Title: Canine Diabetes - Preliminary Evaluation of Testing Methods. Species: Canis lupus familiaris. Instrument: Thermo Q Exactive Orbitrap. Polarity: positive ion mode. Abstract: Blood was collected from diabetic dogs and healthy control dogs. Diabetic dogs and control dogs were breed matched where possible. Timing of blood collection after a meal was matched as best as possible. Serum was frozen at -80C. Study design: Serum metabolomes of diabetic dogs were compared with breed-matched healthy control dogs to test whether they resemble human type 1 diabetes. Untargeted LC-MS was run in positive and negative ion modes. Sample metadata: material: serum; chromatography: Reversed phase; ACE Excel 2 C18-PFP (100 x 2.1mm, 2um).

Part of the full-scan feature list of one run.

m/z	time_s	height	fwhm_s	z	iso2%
152.9946	4	6.7e5	1	-	-
153.9930	4	6.6e5	1	-	-
137.9873	4	6.1e5	1	-	-
208.0389	4	5.4e5	1	-	-
105.5197	4	4.8e5	1	-	-
107.5173	4	4.7e5	1	-	-
327.9177	4	4.5e5	1	-	-
138.4949	4	4.5e5	1	-	-
119.5227	4	4.2e5	1	-	-
168.9875	4	4.1e5	1	-	-
196.0164	4	4.1e5	1	-	-
234.9560	4	3.9e5	1	-	-
223.9878	4	3.7e5	2	-	-
87.0041	4	3.6e5	1	-	-
271.9154	4	3.6e5	1	-	-
163.4907	4	3.4e5	1	-	-
201.9907	4	3.3e5	1	-	-
77.0010	4	2.9e5	1	-	-
78.5003	4	2.9e5	1	-	-
161.0023	4	2.3e5	1	-	-
96.5143	4	2.3e5	1	-	-
164.9941	4	2.2e5	3	-	-
108.0229	4	2.2e5	1	-	-
96.9604	4	2.1e5	1	-	-
137.9972	4	2.1e5	1	-	-
94.5456	4	2.1e5	1	-	-
130.5215	4	1.0e6	1	-	-
116.5240	4	7.4e5	1	1	-
195.9931	4	7.2e5	2	-	-
167.9982	4	5.0e5	1	-	-
149.9878	4	4.6e5	1	-	-
119.0135	4	4.5e5	1	-	-
126.9718	4	4.0e5	1	-	-
139.0177	4	3.4e5	3	-	-
125.5293	4	3.2e5	1	-	-
147.9703	4	2.6e5	1	-	-
190.9928	4	1.8e5	3	-	-
131.0220	4	1.7e5	1	-	-
156.9657	5	1.9e5	7	-	-
172.9768	6	2.8e5	9	-	-
104.1069	7	5.5e5	17	-	-
80.0495	7	1.7e5	12	-	-
114.0733	7	1.9e5	9	-	-
142.0861	8	2.1e5	16	-	-
97.0396	8	1.7e5	24	-	-
130.0862	8	3.4e5	18	-	-
143.1428	8	2.2e5	12	-	-
112.0756	8	2.1e5	33	-	-
129.1271	8	2.5e5	11	-	-
113.0345	8	2.1e5	32	-	-
124.0395	9	1.9e5	11	-	-
81.0699	9	4.6e5	19	-	-
113.0960	9	1.2e6	17	-	-
99.0804	9	9.3e5	15	-	-
97.0648	9	6.6e5	16	1	-
86.0600	9	3.9e5	33	-	-
71.0492	9	3.1e5	14	-	-
122.0600	9	2.1e5	30	-	-
85.0648	10	1.0e6	14	-	-
185.0229	10	6.9e5	15	-	-
123.1167	10	4.8e5	28	-	-
111.0439	10	4.7e5	32	-	-
176.9716	10	4.4e5	32	-	-
94.0054	10	4.1e5	17	-	-
83.0491	10	3.7e5	17	-	-
121.0647	10	1.9e5	17	-	-
171.1739	10	1.8e5	16	-	-
76.0393	10	1.7e5	28	-	-
95.0855	10	4.9e5	21	-	-
127.1116	10	1.1e6	23	-	-
112.0392	10	2.3e5	27	-	-
84.0444	10	2.1e5	33	-	-
97.1012	10	2.0e5	22	-	-
109.1011	10	8.1e5	22	-	-
153.1271	10	4.1e5	31	-	-
83.0855	10	3.7e5	19	-	-
89.0597	10	2.1e5	20	-	-
126.0549	10	1.9e5	33	-	-
163.0454	10	1.8e5	18	-	-
114.0549	11	7.4e5	29	1	-
141.1271	11	5.3e5	24	-	-
108.0444	11	2.4e5	16	-	-
121.1010	11	1.8e5	25	-	-
99.0441	11	1.0e6	32	1	-
103.0752	11	2.0e5	25	-	-
139.1116	11	8.7e5	28	-	-
85.0284	11	6.4e5	29	-	-
157.0857	11	5.6e5	31	-	-
116.0705	11	4.8e5	33	-	-
186.9559	11	3.3e5	33	-	-
137.1323	11	2.3e5	26	-	-
139.0752	12	5.7e5	31	-	-
169.1219	12	3.6e5	31	-	-
155.1427	12	3.4e5	24	-	-
130.0498	12	2.0e5	31	-	-
98.0601	12	2.0e5	28	-	-
109.0647	12	2.0e5	32	-	-
100.0756	12	2.8e5	33	-	-
167.1427	12	1.8e5	31	-	-
128.0705	13	4.4e5	32	-	-
